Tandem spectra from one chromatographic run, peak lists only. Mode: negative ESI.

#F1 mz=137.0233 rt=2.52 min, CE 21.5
137.0233 998
108.0207 141
106.0902 115
93.0331 999
86.8991 117

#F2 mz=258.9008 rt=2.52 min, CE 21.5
200.8582 999
99.9242 48

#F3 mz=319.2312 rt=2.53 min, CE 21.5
319.2313 999
282.9943 14
275.7871 67
274.7898 27
247.1079 13
225.7981 18
199.8509 27
177.8155 13
58.0148 11

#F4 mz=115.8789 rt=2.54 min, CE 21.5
115.8804 60
99.9243 999
70.0057 168

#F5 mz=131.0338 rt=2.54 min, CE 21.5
131.0334 104
113.9249 999
113.0233 44
99.9243 288
98.9378 83
87.0436 286
85.0644 91
80.0867 32

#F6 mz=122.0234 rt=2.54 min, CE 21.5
122.0233 999
94.0283 372
70.0866 604

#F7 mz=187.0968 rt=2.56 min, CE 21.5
187.0968 999
169.0858 17
159.8925 51
158.8917 33
143.8977 33
143.1066 20
142.8970 30
129.8784 12
126.0990 18
125.0958 509
116.9267 21
115.9190 24
115.0383 15
113.9246 35
99.9243 22
71.0239 64
71.0211 17
59.0124 14

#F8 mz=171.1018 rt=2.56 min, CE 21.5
171.1014 999
127.1114 185
127.0750 960
115.9188 71
114.9330 69
113.9243 66
111.0804 75
109.0643 90
72.0901 61
68.9554 63
52.9097 61

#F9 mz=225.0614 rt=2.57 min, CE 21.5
207.1019 203
204.7744 162
192.8896 415
181.1223 341
179.0549 244
164.8941 288
163.8871 219
117.9713 129
112.9842 189
99.9243 999
84.0447 173

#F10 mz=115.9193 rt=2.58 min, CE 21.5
115.9193 999
99.9243 108

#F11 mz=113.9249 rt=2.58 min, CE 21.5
113.9249 999
97.9299 97
69.9976 98
68.9942 111

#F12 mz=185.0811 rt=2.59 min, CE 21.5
185.0813 677
167.0693 57
156.8943 206
142.0941 54
141.9038 41
141.0909 999
140.8986 170
139.8877 57
138.8887 62
125.0958 220
123.0800 90
99.9242 88
79.9805 39

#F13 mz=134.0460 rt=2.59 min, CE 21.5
134.0459 545
117.9248 27
117.9174 144
116.9194 999
115.9195 26
107.0349 39
102.9309 22
101.9323 49
99.9245 26

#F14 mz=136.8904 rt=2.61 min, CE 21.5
136.8905 999
93.0331 54
81.9935 7
64.9215 7

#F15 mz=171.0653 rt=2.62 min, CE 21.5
171.0654 396
127.1113 191
127.0750 999
125.0963 70
109.0649 81
71.9924 56

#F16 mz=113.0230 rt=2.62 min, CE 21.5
68.9942 999

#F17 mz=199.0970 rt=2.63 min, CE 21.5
199.0966 888
182.8585 149
156.8940 263
155.8922 173
155.1067 999
153.0899 114
152.9148 181
139.0507 94
137.0957 130
135.0553 91
110.9414 473
99.9245 428
97.9298 271
96.9246 366
93.9528 108

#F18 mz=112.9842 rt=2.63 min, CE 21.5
112.9842 93
68.9942 999

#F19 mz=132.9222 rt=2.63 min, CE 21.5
132.9222 179
116.9196 43
115.9193 999
100.9322 99

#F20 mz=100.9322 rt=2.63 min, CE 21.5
100.9322 999
83.9294 5

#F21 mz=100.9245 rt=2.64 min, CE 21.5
100.9641 8
100.9322 999
100.9246 254
100.9031 6
100.8975 5
99.9243 343

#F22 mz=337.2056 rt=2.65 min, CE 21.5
337.2054 999
309.9819 18
266.7934 21
246.8239 92
75.0070 34

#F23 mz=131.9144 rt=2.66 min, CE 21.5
115.9193 999
100.9323 65
99.9243 68

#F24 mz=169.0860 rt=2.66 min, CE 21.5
169.0860 361
141.0910 43
134.8934 61
125.0958 999
125.0591 89
123.0800 30
112.1402 31
97.0642 60
94.8952 32
71.0486 54
69.0100 375
69.0058 342
55.0174 30

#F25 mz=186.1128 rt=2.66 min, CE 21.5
186.1126 999
169.0868 31
158.8925 41
143.0701 20
142.8976 39
142.0943 44
141.9041 22
139.8882 30
127.8884 25
125.0959 577
115.9193 21
99.9244 24

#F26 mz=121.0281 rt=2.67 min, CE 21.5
121.0281 999
94.0283 45
83.9909 17

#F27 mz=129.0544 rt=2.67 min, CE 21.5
129.0540 445
101.0231 409
99.9245 999
85.0279 741
84.9834 235
76.0840 207
58.9412 189

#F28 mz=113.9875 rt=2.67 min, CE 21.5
113.9873 141
97.9299 785
69.9976 835
68.9942 999

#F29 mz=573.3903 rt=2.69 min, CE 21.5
573.3921 21
513.3692 999
400.6799 22
288.2926 855
242.0791 24
57.0423 54
57.0397 31

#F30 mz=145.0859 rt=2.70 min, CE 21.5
116.9271 45
116.9193 83
115.9193 999
101.9323 81
100.9321 759
99.9243 73

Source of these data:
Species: Solanum lycopersicum
Instrument: Thermo Q Exactive Plus Orbitrap
Preparation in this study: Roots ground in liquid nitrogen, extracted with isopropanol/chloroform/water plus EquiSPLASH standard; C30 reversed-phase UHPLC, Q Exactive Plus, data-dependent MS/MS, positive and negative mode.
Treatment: control (no waterlogging)
Method: C30 reversed phase, negative mode
Extract: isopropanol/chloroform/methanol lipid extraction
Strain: Moneymaker
Material: roots
Data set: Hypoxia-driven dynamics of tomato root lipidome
